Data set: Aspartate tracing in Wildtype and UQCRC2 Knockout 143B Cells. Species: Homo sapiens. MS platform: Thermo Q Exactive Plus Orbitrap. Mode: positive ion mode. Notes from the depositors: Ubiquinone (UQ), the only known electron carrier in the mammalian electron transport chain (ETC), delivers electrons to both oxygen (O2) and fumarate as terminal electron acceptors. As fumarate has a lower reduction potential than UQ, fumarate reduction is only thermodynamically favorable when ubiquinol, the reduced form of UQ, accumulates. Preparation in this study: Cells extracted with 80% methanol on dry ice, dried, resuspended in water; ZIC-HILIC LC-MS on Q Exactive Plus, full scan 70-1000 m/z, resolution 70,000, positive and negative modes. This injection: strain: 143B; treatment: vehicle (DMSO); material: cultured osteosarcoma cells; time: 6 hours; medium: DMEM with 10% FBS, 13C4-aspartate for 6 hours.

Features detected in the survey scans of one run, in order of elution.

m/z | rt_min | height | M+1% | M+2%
212.084 | 9.16 | 1.6e5 | - | -
101.071 | 9.16 | 1.4e5 | - | -
323.002 | 9.16 | 1.2e5 | - | -
213.094 | 9.16 | 1.2e5 | - | -
137.055 | 9.16 | 7.6e4 | - | -
141.983 | 9.16 | 7.6e4 | - | -
327.015 | 9.16 | 7.4e4 | - | -
231.988 | 9.16 | 7.2e4 | - | -
270.148 | 9.16 | 5.6e4 | - | -
127.075 | 9.16 | 5.5e4 | - | -
276.166 | 9.16 | 5.3e4 | - | -
223.096 | 9.16 | 4.5e4 | - | -
114.066 | 9.19 | 2.6e5 | - | -
519.178 | 9.19 | 1.6e5 | - | -
76.031 | 9.19 | 1.1e5 | - | -
249.108 | 9.19 | 6.5e4 | - | -
757.087 | 9.19 | 6.3e4 | - | -
306.075 | 9.19 | 6.0e4 | - | -
204.123 | 9.19 | 4.4e4 | - | -
290.020 | 9.21 | 2.0e5 | - | -
234.025 | 9.21 | 9.7e4 | - | -
470.143 | 9.21 | 9.4e4 | - | -
741.124 | 9.21 | 8.8e4 | - | -
428.178 | 9.21 | 5.6e4 | - | -
222.149 | 9.21 | 5.4e4 | - | -
186.149 | 9.21 | 4.4e4 | - | -
220.169 | 9.21 | 3.3e4 | - | -
132.077 | 9.24 | 3.0e5 | - | -
216.014 | 9.24 | 2.8e5 | - | -
519.126 | 9.24 | 1.6e5 | - | -
819.123 | 9.24 | 1.3e5 | - | -
124.041 | 9.24 | 1.0e5 | - | -
194.032 | 9.24 | 9.4e4 | - | -
136.048 | 9.24 | 6.3e4 | - | -
292.102 | 9.24 | 6.2e4 | - | -
142.134 | 9.24 | 5.6e4 | - | -
228.123 | 9.24 | 5.5e4 | - | -
267.144 | 9.24 | 4.0e4 | - | -
151.112 | 9.24 | 3.8e4 | - | -
423.078 | 9.26 | 3.7e5 | - | -
395.108 | 9.26 | 2.5e5 | - | -
405.009 | 9.26 | 1.7e5 | - | -
423.130 | 9.26 | 1.4e5 | - | -
213.040 | 9.26 | 1.0e5 | - | -
616.044 | 9.26 | 7.1e4 | - | -
248.123 | 9.26 | 5.5e4 | - | -
841.101 | 9.26 | 5.3e4 | - | -
255.231 | 9.26 | 4.6e4 | - | -
215.128 | 9.26 | 3.5e4 | - | -
611.099 | 9.28 | 1.3e5 | - | -
168.065 | 9.28 | 1.1e5 | - | -
112.051 | 9.28 | 9.0e4 | - | -
275.039 | 9.28 | 8.2e4 | - | -
445.060 | 9.28 | 7.2e4 | - | -
195.016 | 9.28 | 6.8e4 | - | -
83.015 | 9.28 | 3.9e4 | - | -
456.200 | 9.31 | 1.2e5 | - | -
324.058 | 9.31 | 1.2e5 | - | -
126.055 | 9.31 | 1.1e5 | - | -
205.082 | 9.31 | 1.1e5 | - | -
169.072 | 9.31 | 8.7e4 | - | -
422.035 | 9.31 | 6.4e4 | - | -
121.101 | 9.31 | 4.9e4 | - | -
339.264 | 9.31 | 4.4e4 | - | -
122.097 | 9.31 | 4.3e4 | - | -
308.279 | 9.31 | 4.3e4 | - | -
127.112 | 9.31 | 4.2e4 | - | -
201.112 | 9.31 | 3.5e4 | - | -
276.119 | 9.33 | 4.1e5 | - | -
653.145 | 9.33 | 7.7e4 | - | -
80.021 | 9.33 | 7.0e4 | - | -
260.053 | 9.33 | 6.9e4 | - | -
170.057 | 9.33 | 6.5e4 | - | -
426.991 | 9.33 | 5.1e4 | - | -
84.012 | 9.33 | 4.9e4 | - | -
223.169 | 9.33 | 4.6e4 | - | -
308.072 | 9.33 | 4.2e4 | - | -
420.331 | 9.33 | 3.7e4 | - | -
630.072 | 9.36 | 2.1e5 | - | -
284.961 | 9.36 | 4.8e4 | - | -
206.154 | 9.36 | 4.5e4 | - | -
646.043 | 9.36 | 4.4e4 | - | -
226.180 | 9.36 | 3.7e4 | - | -
192.032 | 9.36 | 3.5e4 | - | -
615.153 | 9.38 | 6.3e4 | - | -
215.154 | 9.40 | 3.5e5 | - | -
262.103 | 9.40 | 8.5e4 | - | -
169.133 | 9.40 | 5.5e4 | - | -
388.181 | 9.40 | 5.2e4 | - | -
277.122 | 9.40 | 5.2e4 | - | -
257.152 | 9.40 | 4.7e4 | - | -
286.958 | 9.40 | 4.7e4 | - | -
173.081 | 9.40 | 4.0e4 | - | -
376.053 | 9.40 | 3.7e4 | - | -
198.149 | 9.40 | 3.6e4 | - | -
243.185 | 9.43 | 8.2e4 | - | -
109.065 | 9.43 | 5.0e4 | - | -
259.092 | 9.43 | 4.0e4 | - | -
274.216 | 9.43 | 3.8e4 | - | -
335.279 | 9.43 | 3.6e4 | - | -
